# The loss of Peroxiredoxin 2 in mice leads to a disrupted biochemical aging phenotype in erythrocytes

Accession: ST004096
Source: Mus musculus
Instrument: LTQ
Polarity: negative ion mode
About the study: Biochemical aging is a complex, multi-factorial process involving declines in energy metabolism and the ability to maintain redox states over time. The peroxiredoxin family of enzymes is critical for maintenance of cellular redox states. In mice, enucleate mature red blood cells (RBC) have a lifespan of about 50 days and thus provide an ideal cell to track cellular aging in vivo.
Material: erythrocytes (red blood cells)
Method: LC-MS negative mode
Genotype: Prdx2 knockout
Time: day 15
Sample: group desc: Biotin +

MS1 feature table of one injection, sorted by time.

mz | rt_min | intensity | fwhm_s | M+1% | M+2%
610.9 | 5.53 | 5.4e3 | 5 | - | -
665.0 | 5.53 | 5.2e3 | 4 | - | -
273.3 | 5.53 | 5.0e3 | 6 | - | -
837.5 | 5.53 | 4.5e3 | 8 | - | -
427.8 | 5.53 | 4.4e3 | 4 | - | -
160.1 | 5.53 | 4.1e3 | 9 | - | -
395.4 | 5.54 | 1.1e4 | 4 | - | -
398.3 | 5.54 | 9.2e3 | 3 | - | -
621.6 | 5.54 | 8.9e3 | 11 | - | -
690.3 | 5.54 | 8.8e3 | 3 | - | -
235.2 | 5.54 | 6.3e3 | 3 | - | -
174.2 | 5.54 | 6.2e3 | 7 | - | -
794.5 | 5.54 | 5.4e3 | 5 | - | -
863.9 | 5.54 | 5.0e3 | 2 | - | -
686.4 | 5.54 | 4.6e3 | 6 | - | -
602.8 | 5.54 | 4.1e3 | 3 | - | -
571.3 | 5.54 | 2.6e3 | 2 | - | -
328.6 | 5.54 | 9.8e3 | 3 | - | -
460.4 | 5.54 | 8.8e3 | 3 | - | -
645.6 | 5.54 | 6.9e3 | 5 | - | -
903.6 | 5.54 | 6.6e3 | 4 | - | -
662.7 | 5.54 | 6.4e3 | 5 | 61 | -
418.2 | 5.54 | 5.6e3 | 3 | - | -
310.5 | 5.54 | 5.1e3 | 7 | - | -
226.3 | 5.54 | 4.9e3 | 4 | - | -
142.3 | 5.54 | 4.5e3 | 3 | - | -
564.9 | 5.54 | 4.1e3 | 3 | - | -
592.8 | 5.54 | 4.0e3 | 4 | - | -
579.5 | 5.54 | 4.0e3 | 3 | - | -
608.8 | 5.54 | 3.7e3 | 5 | - | -
458.3 | 5.54 | 3.7e3 | 3 | - | -
224.2 | 5.54 | 2.8e3 | 3 | - | -
394.4 | 5.55 | 9.1e3 | 2 | - | -
518.5 | 5.55 | 8.3e3 | 14 | - | -
464.4 | 5.55 | 6.7e3 | 4 | - | -
467.2 | 5.55 | 6.7e3 | 6 | - | -
594.0 | 5.55 | 5.5e3 | 5 | - | -
604.4 | 5.55 | 5.5e3 | 6 | - | -
618.6 | 5.55 | 5.2e3 | 7 | - | -
170.2 | 5.55 | 4.7e3 | 11 | - | -
386.7 | 5.55 | 4.7e3 | 2 | - | -
595.1 | 5.55 | 4.3e3 | 4 | - | -
892.3 | 5.55 | 4.1e3 | 4 | - | -
661.7 | 5.55 | 3.7e3 | 3 | - | -
688.4 | 5.55 | 3.7e3 | 3 | - | -
492.5 | 5.55 | 2.8e3 | 3 | - | -
372.4 | 5.56 | 9.7e3 | 2 | - | -
428.3 | 5.56 | 6.9e3 | 2 | - | -
292.3 | 5.56 | 6.7e3 | 5 | - | -
848.4 | 5.56 | 5.6e3 | 8 | - | -
566.5 | 5.56 | 5.3e3 | 5 | - | -
693.4 | 5.56 | 4.9e3 | 3 | - | -
176.1 | 5.56 | 4.9e3 | 6 | - | -
733.6 | 5.56 | 3.9e3 | 3 | - | -
612.9 | 5.56 | 3.3e3 | 3 | - | -
561.6 | 5.56 | 9.0e3 | 4 | - | -
507.3 | 5.56 | 8.7e3 | 4 | - | -
427.0 | 5.56 | 6.4e3 | 4 | - | -
482.2 | 5.56 | 6.1e3 | 4 | - | -
485.4 | 5.56 | 5.8e3 | 7 | - | -
264.2 | 5.56 | 5.7e3 | 10 | - | -
470.7 | 5.56 | 4.6e3 | 2 | - | -
274.1 | 5.56 | 3.9e3 | 6 | - | -
904.3 | 5.56 | 3.5e3 | 7 | - | -
236.4 | 5.56 | 3.4e3 | 4 | - | -
208.2 | 5.57 | 1.1e4 | 4 | - | -
859.7 | 5.57 | 9.7e3 | 2 | - | -
419.4 | 5.57 | 8.2e3 | 6 | - | -
308.3 | 5.57 | 6.4e3 | 2 | - | -
708.1 | 5.57 | 5.1e3 | 3 | - | -
324.4 | 5.57 | 4.8e3 | 2 | - | -
667.6 | 5.57 | 4.7e3 | 5 | - | -
609.3 | 5.57 | 4.2e3 | 2 | - | -
694.0 | 5.57 | 3.6e3 | 3 | - | -
551.3 | 5.57 | 3.5e3 | 8 | - | -
615.0 | 5.57 | 3.2e3 | 3 | - | -
449.3 | 5.57 | 3.0e3 | 6 | - | -
861.1 | 5.58 | 8.3e3 | 5 | - | -
418.5 | 5.58 | 8.1e3 | 7 | - | -
885.2 | 5.58 | 7.8e3 | 3 | - | -
795.0 | 5.58 | 7.0e3 | 1 | - | -
393.6 | 5.58 | 6.6e3 | 3 | - | -
368.4 | 5.58 | 6.4e3 | 2 | - | -
338.5 | 5.58 | 6.2e3 | 3 | - | -
555.6 | 5.58 | 6.1e3 | 6 | - | -
716.6 | 5.58 | 6.1e3 | 3 | - | -
192.3 | 5.58 | 5.3e3 | 11 | - | -
412.5 | 5.58 | 4.9e3 | 3 | - | -
720.7 | 5.58 | 4.8e3 | 5 | - | -
654.7 | 5.58 | 4.6e3 | 3 | - | -
465.7 | 5.58 | 4.5e3 | 4 | - | -
178.2 | 5.58 | 4.3e3 | 3 | - | -
642.1 | 5.58 | 3.7e3 | 2 | - | -
779.5 | 5.58 | 3.4e3 | 4 | - | -
452.3 | 5.58 | 3.1e3 | 4 | - | -
544.2 | 5.58 | 2.6e3 | 4 | - | -
377.3 | 5.58 | 8.2e3 | 2 | - | -
355.3 | 5.58 | 7.1e3 | 4 | - | -
859.3 | 5.58 | 6.8e3 | 5 | - | -
849.2 | 5.58 | 5.4e3 | 8 | - | -
